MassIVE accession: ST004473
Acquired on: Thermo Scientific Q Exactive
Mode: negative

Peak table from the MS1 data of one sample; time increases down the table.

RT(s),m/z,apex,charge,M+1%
414,555.350,3.4e5,-,-
414,241.108,2.6e5,-,-
414,409.236,2.6e5,-,-
414,273.135,2.1e5,-,-
414,257.103,3.5e5,-,-
414,159.086,2.9e5,-,-
414,277.129,2.1e5,-,-
414,143.035,1.9e5,-,-
414,71.014,8.7e5,-,-
414,498.263,4.2e5,-,-
414,213.077,3.1e5,-,-
414,217.108,2.9e5,-,-
414,291.210,2.6e5,-,-
414,437.268,2.1e5,-,-
414,243.124,1.8e5,-,-
414,595.498,1.8e5,-,-
414,201.077,6.6e5,-,-
414,108.029,5.7e5,-,-
414,217.072,4.0e5,-,-
415,319.241,3.2e5,-,-
415,144.075,2.3e5,-,-
415,287.114,2.2e5,-,-
415,245.140,1.8e5,-,-
415,285.127,2.3e5,-,-
415,161.046,2.2e5,-,-
416,128.035,1.4e6,-,-
416,137.036,3.9e5,-,-
416,127.017,1.8e5,-,-
416,94.991,1.7e5,-,-
416,102.020,1.9e5,-,-
416,116.035,3.5e5,-,-
416,171.066,2.5e5,-,-
417,117.056,4.1e5,-,-
417,185.082,2.4e5,-,-
417,131.035,6.4e5,-,-
417,252.942,2.3e5,-,-
417,144.030,5.3e5,-,-
418,123.049,9.5e5,-,-
418,198.935,1.8e5,-,-
418,88.004,5.3e5,-,-
418,96.922,8.0e5,-,-
418,159.066,5.6e5,-,-
418,146.867,5.3e5,-,-
418,187.098,3.1e5,-,-
418,146.054,2.3e5,-,-
418,200.932,2.0e5,-,-
418,111.045,2.0e5,-,-
418,148.864,1.9e5,-,-
418,100.040,1.7e5,-,-
419,144.870,5.8e5,-,-
419,330.919,3.8e5,-,-
419,312.909,2.0e5,-,-
419,127.040,5.9e5,-,-
419,144.067,3.2e5,-,-
419,99.009,4.4e5,-,-
419,132.954,3.3e5,-,-
419,108.902,2.7e5,-,-
420,208.935,9.3e5,-,-
420,87.009,1.3e6,-,-
420,464.302,1.1e6,1,30
420,206.040,3.0e5,-,-
420,204.043,8.5e5,-,-
420,130.957,8.4e5,-,-
420,210.932,4.5e5,-,-
420,166.051,2.4e5,-,-
420,74.024,2.0e5,-,-
420,220.971,1.9e5,-,-
421,150.056,6.0e5,-,-
421,77.015,3.7e5,-,-
421,166.835,6.9e5,-,-
421,171.103,4.3e5,-,-
421,142.999,1.1e6,-,-
421,169.070,3.1e5,-,-
421,168.832,2.9e5,-,-
421,235.073,2.2e5,-,-
421,152.884,2.0e5,-,-
422,118.970,5.7e5,-,-
422,192.959,4.1e5,-,-
422,303.233,2.6e5,-,-
422,227.202,2.3e5,-,-
422,317.162,8.9e5,1,17
422,256.236,5.8e5,-,-
423,98.025,6.7e5,-,-
423,90.019,3.3e5,-,-
423,150.887,2.1e5,-,-
423,137.024,2.1e5,-,-
423,272.035,4.4e5,-,-
423,281.249,3.7e5,-,-
423,322.078,2.9e5,-,-
423,130.023,2.2e5,-,-
423,191.041,2.2e5,-,-
423,276.978,2.1e5,-,-
423,134.865,6.3e5,-,-
423,187.061,5.4e5,-,-
423,175.025,3.1e5,-,-
423,180.078,2.0e5,-,-
423,285.098,1.9e5,-,-
424,221.034,1.3e6,-,-
424,119.947,8.7e5,-,-
424,261.055,5.6e5,1,13
424,173.004,5.4e5,-,-
424,247.082,5.3e5,-,-
424,214.072,4.7e5,-,-
424,218.034,4.0e5,-,-
424,229.072,3.7e5,-,-
424,136.863,3.1e5,-,-
424,121.944,3.0e5,-,-
424,191.020,2.6e5,-,-
424,327.993,2.5e5,-,-
424,240.099,2.5e5,-,-
424,287.187,2.3e5,-,-
424,194.046,2.2e5,-,-
424,171.832,2.2e5,-,-
424,148.040,2.1e5,-,-
424,192.030,2.1e5,-,-
424,299.187,2.0e5,-,-
424,189.077,2.0e5,-,-
424,236.046,1.8e5,-,-
424,142.999,1.4e6,1,6
424,294.032,1.2e6,1,9
424,132.868,1.1e6,-,-
424,257.176,8.1e5,-,-
424,226.013,6.0e5,1,13
424,273.171,5.7e5,-,-
424,215.056,5.6e5,-,-
424,234.048,5.4e5,-,-
424,256.040,4.7e5,1,14
424,101.061,4.4e5,-,-
424,157.087,3.6e5,-,-
424,182.930,3.4e5,-,-
424,260.044,3.3e5,-,-
424,189.861,3.1e5,-,-
424,195.007,2.9e5,-,-
424,295.059,2.8e5,-,-
424,253.032,2.7e5,-,-
424,175.001,2.2e5,-,-
424,257.140,2.1e5,-,-
424,140.965,2.0e5,-,-
424,270.906,2.0e5,-,-
424,223.025,1.9e5,-,-
424,225.017,1.8e5,-,-
424,98.967,1.5e6,-,-
424,208.986,1.3e6,1,9
424,136.892,9.6e5,-,-
424,97.029,7.6e5,-,-
424,254.080,7.3e5,-,-
424,122.061,3.5e5,-,-
424,268.909,3.1e5,-,-
424,256.077,2.7e5,-,-
424,329.990,1.9e5,-,-
424,184.927,1.8e5,-,-
425,135.895,3.4e5,-,-
425,263.097,2.2e5,-,-
425,154.062,1.9e5,-,-
425,85.029,5.4e5,-,-
425,169.834,4.5e5,-,-
425,173.009,3.3e5,-,-
425,228.010,2.2e5,-,-
425,167.066,2.1e5,-,-
425,131.071,1.9e5,-,-
426,167.837,3.7e5,-,-
426,74.025,2.3e5,-,-
426,209.949,5.6e5,1,15
426,273.067,4.7e5,-,-
426,191.858,2.0e5,-,-
427,195.030,9.6e5,-,-
427,309.043,4.9e5,-,-
427,105.038,2.9e5,-,-
427,141.072,2.6e5,-,-
427,311.040,1.9e5,-,-
427,94.965,3.8e5,-,-
427,136.052,3.1e5,-,-
427,151.040,2.2e5,-,-
427,135.045,2.1e5,-,-
427,279.233,3.3e5,-,-
428,99.009,6.3e5,-,-
429,304.063,3.7e5,-,-
429,243.082,3.6e5,-,-
429,321.051,2.6e5,-,-
429,190.044,8.5e5,-,-
429,243.062,4.9e5,-,-
430,303.146,1.2e6,1,19
430,302.066,1.1e6,1,12
430,417.323,5.5e5,-,-
430,390.295,3.3e5,-,-
430,306.058,1.2e6,1,12
430,114.936,5.3e5,-,-
430,183.061,5.5e5,-,-
432,118.041,4.1e5,-,-
433,90.028,2.9e5,-,-
434,140.963,3.2e5,-,-
434,254.016,1.1e6,-,-
434,179.038,7.7e5,-,-
434,132.012,6.6e5,-,-
435,116.935,2.7e5,-,-
435,144.012,1.0e6,-,-
435,141.070,3.7e5,-,-
435,100.023,1.2e6,1,5
435,246.056,5.8e5,-,-
435,243.160,1.1e6,-,-
436,259.155,2.7e5,-,-
437,106.041,4.4e5,-,-
437,389.291,1.4e6,-,-
438,134.047,6.3e5,-,-
438,326.111,8.3e5,1,13
438,329.085,7.0e5,-,-
438,632.302,2.2e5,1,36
439,92.035,6.2e5,-,-
439,112.986,9.2e5,-,-
439,179.038,7.8e5,-,-
439,127.001,4.5e5,-,-
439,185.043,1.8e5,-,-
440,236.005,2.6e5,-,-
440,140.964,3.8e5,-,-
442,179.038,7.9e5,-,-
443,106.041,3.5e5,-,-
444,179.038,7.7e5,-,-
449,181.014,2.2e5,-,-
450,157.037,1.4e6,-,-
452,229.145,2.6e5,-,-
452,140.963,3.8e5,-,-
455,282.103,3.4e5,-,-
457,179.038,7.2e5,-,-
457,141.069,2.9e5,-,-
458,179.038,7.6e5,-,-
458,299.006,2.0e5,-,-
459,74.025,2.4e5,-,-
460,140.964,3.8e5,-,-
460,141.069,3.1e5,-,-
461,151.026,5.3e5,-,-
461,140.962,3.0e5,-,-
463,234.976,5.8e5,-,-
463,111.020,2.5e5,-,-
464,236.971,2.3e5,-,-
464,160.062,5.2e5,-,-
465,141.069,2.0e5,-,-
465,141.070,3.8e5,-,-
466,215.129,5.2e5,1,14
466,141.072,3.3e5,-,-
467,223.020,5.3e5,-,-
467,140.964,3.9e5,-,-
467,130.051,4.4e5,1,7
468,201.026,5.1e5,-,-
468,74.025,2.5e5,-,-
468,116.035,1.2e6,-,-
472,75.009,1.5e6,-,-
472,201.113,1.2e6,1,11
473,174.992,8.2e5,1,5
473,243.124,2.8e5,-,-
473,175.061,1.9e5,-,-
473,144.030,2.6e5,-,-
475,231.124,4.3e5,-,-
475,106.041,3.6e5,-,-
475,243.087,2.8e5,1,15
475,199.098,2.6e5,-,-
475,197.082,2.2e5,-,-
475,259.119,3.4e5,1,12
475,207.030,1.9e5,-,-
476,173.082,5.9e5,-,-
476,213.041,4.0e5,1,10
476,227.056,3.4e5,-,-
476,143.035,2.5e5,-,-
476,199.061,2.3e5,-,-
476,257.103,1.8e5,-,-
476,337.045,1.0e6,-,-
476,217.108,8.1e5,1,10
476,231.088,8.0e5,1,11
476,187.025,6.1e5,-,-
476,229.072,5.7e5,-,-
476,217.072,5.4e5,1,11
476,146.046,5.3e5,-,-
476,215.056,5.3e5,1,9
476,187.072,5.3e5,1,10
476,215.093,4.6e5,-,-
476,360.072,4.1e5,1,13
476,322.069,3.7e5,1,11
476,189.041,3.7e5,-,-
476,257.067,3.6e5,1,13
476,157.014,3.5e5,-,-
476,259.082,3.3e5,-,-
476,245.103,3.0e5,1,15
476,319.095,2.6e5,1,15
476,217.035,2.5e5,-,-
476,197.009,2.4e5,-,-
476,273.098,2.3e5,-,-
476,132.982,2.1e5,-,-
476,125.024,2.1e5,-,-
476,241.072,2.0e5,-,-
476,271.083,1.9e5,-,-
476,231.051,1.7e5,-,-
477,203.056,1.4e6,1,10
477,201.041,1.4e6,1,9
477,187.098,1.3e6,1,11
477,99.045,8.0e5,1,6
477,115.076,5.8e5,-,-
477,127.077,5.3e5,-,-
477,201.077,5.0e5,1,11
477,157.051,3.9e5,-,-
477,111.009,3.8e5,-,-
477,187.061,3.6e5,-,-
477,229.108,3.5e5,1,11
477,213.077,2.9e5,-,-
477,221.046,2.9e5,-,-
477,221.067,2.7e5,-,-
477,295.050,2.2e5,-,-
477,245.067,2.2e5,-,-
477,287.114,2.1e5,-,-
477,189.077,2.0e5,-,-
477,171.030,1.9e5,-,-
477,243.051,1.8e5,-,-
477,145.051,9.3e5,1,7
477,216.099,4.5e5,-,-
477,259.073,3.8e5,-,-
477,153.019,3.1e5,-,-
477,171.066,3.1e5,-,-
477,155.035,3.0e5,-,-
477,175.025,2.5e5,-,-
478,194.906,3.1e5,-,-
478,145.014,1.7e5,-,-
479,135.895,5.1e5,-,-
479,116.929,7.7e5,-,-
479,235.954,2.9e5,-,-
479,137.892,1.7e5,-,-
479,100.986,1.7e5,-,-
480,132.900,2.6e5,-,-
480,136.892,1.4e6,-,-
480,140.965,1.8e5,-,-
482,117.019,1.5e6,-,-
482,73.029,8.2e5,-,-
482,96.977,1.8e5,-,-
482,179.038,9.9e5,-,-
482,76.970,2.6e5,-,-
482,95.980,2.5e5,-,-
484,114.936,3.9e5,-,-
484,94.925,2.0e5,-,-
485,141.069,1.8e5,-,-
486,172.958,3.4e5,-,-
488,179.038,1.1e6,-,-
488,156.005,2.0e5,-,-
489,92.928,2.9e5,-,-
489,176.984,2.5e5,-,-
494,144.103,2.2e5,-,-
495,141.071,2.2e5,-,-
495,106.041,2.9e5,-,-
497,156.001,4.2e5,-,-
498,141.070,2.6e5,-,-
499,140.964,2.5e5,-,-
500,87.045,4.5e5,1,6
500,140.963,2.7e5,-,-
501,182.010,7.6e5,-,-
501,94.030,3.6e5,-,-
502,141.071,2.6e5,-,-
503,537.665,2.4e5,2,47
505,138.020,5.1e5,1,9
505,164.140,2.4e5,-,-
505,140.965,2.6e5,-,-
506,126.905,5.6e5,-,-
506,164.138,3.9e5,-,-
506,164.003,3.2e5,-,-
506,141.070,2.7e5,-,-
507,164.140,3.5e5,-,-
508,164.005,4.5e5,-,-
508,140.964,2.6e5,-,-
508,219.175,1.9e5,-,-
510,164.137,4.5e5,-,-
510,141.069,2.4e5,-,-
510,157.123,5.3e5,-,-
510,106.041,2.9e5,-,-
511,83.025,2.3e5,-,-
512,164.004,6.0e5,-,-
512,140.963,2.7e5,-,-
512,171.139,2.4e5,-,-
512,114.936,3.4e5,-,-
513,129.092,2.3e5,-,-
513,164.139,6.9e5,-,-
513,163.991,2.5e5,-,-
513,285.086,3.6e5,1,17
514,116.051,2.8e5,-,-
515,158.061,2.7e5,-,-
515,525.665,3.4e5,-,-
516,164.004,7.8e5,1,10
516,199.170,2.3e5,1,19
517,246.075,1.5e6,-,-
517,164.139,7.9e5,-,-
518,204.064,3.4e5,-,-
518,106.041,3.0e5,-,-
518,247.078,1.7e5,-,-
519,260.060,3.6e5,1,11
519,340.034,3.6e5,1,18
519,130.039,3.3e5,-,-
520,165.069,2.6e5,-,-
520,141.071,3.0e5,-,-
520,166.076,2.3e5,-,-
520,248.054,1.9e5,-,-
520,265.075,3.3e5,-,-
521,164.005,8.0e5,1,9
521,164.151,2.3e5,-,-
521,163.991,2.8e5,-,-
521,222.030,2.2e5,-,-
521,249.049,2.1e5,-,-
